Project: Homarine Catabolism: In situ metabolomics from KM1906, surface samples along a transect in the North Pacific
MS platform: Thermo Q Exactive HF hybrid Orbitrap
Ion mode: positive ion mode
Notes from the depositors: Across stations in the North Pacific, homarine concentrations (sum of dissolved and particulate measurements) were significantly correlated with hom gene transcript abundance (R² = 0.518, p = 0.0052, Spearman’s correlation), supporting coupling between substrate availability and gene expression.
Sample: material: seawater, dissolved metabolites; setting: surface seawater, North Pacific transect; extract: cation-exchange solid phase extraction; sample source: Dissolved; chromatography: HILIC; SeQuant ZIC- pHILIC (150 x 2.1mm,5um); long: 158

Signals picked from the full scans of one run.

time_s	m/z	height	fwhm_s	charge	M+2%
115	161.096	6.5e4	309	-	-
115	158.060	5.9e4	10	-	-
115	298.157	5.7e4	12	-	-
115	150.112	5.3e4	5	-	-
115	301.205	3.2e4	7	-	-
115	187.127	2.7e4	7	-	-
115	278.903	2.6e4	8	-	-
116	116.071	6.6e4	11	-	-
116	299.162	3.3e4	13	-	-
116	179.118	2.9e4	19	-	-
116	536.165	2.5e4	7	-	-
117	91.030	7.0e4	185	-	-
117	369.135	6.9e4	19	-	-
117	182.060	5.4e4	11	-	-
117	120.056	4.6e4	11	-	-
117	85.051	4.5e4	12	-	-
117	436.342	4.0e4	36	-	-
117	84.057	4.0e4	24	-	-
117	120.081	3.7e4	8	-	-
117	226.053	3.4e4	19	-	-
117	134.097	3.4e4	7	-	-
117	270.155	3.2e4	4	-	-
117	168.065	3.2e4	9	-	-
117	108.045	3.2e4	15	-	-
117	343.215	2.9e4	8	-	-
117	216.066	2.7e4	9	-	-
117	169.134	2.7e4	7	-	-
117	191.111	2.4e4	18	-	-
117	206.117	2.1e4	7	-	-
118	96.056	6.3e4	8	-	-
118	69.045	4.5e4	10	-	-
118	229.155	3.7e4	9	-	-
118	111.067	3.1e4	14	-	-
118	112.087	2.9e4	7	-	-
118	209.138	2.5e4	5	-	-
118	302.244	2.5e4	6	-	-
118	111.117	2.1e4	10	-	-
119	131.086	2.8e4	12	-	-
119	181.159	2.4e4	5	-	-
119	227.164	2.1e4	6	-	-
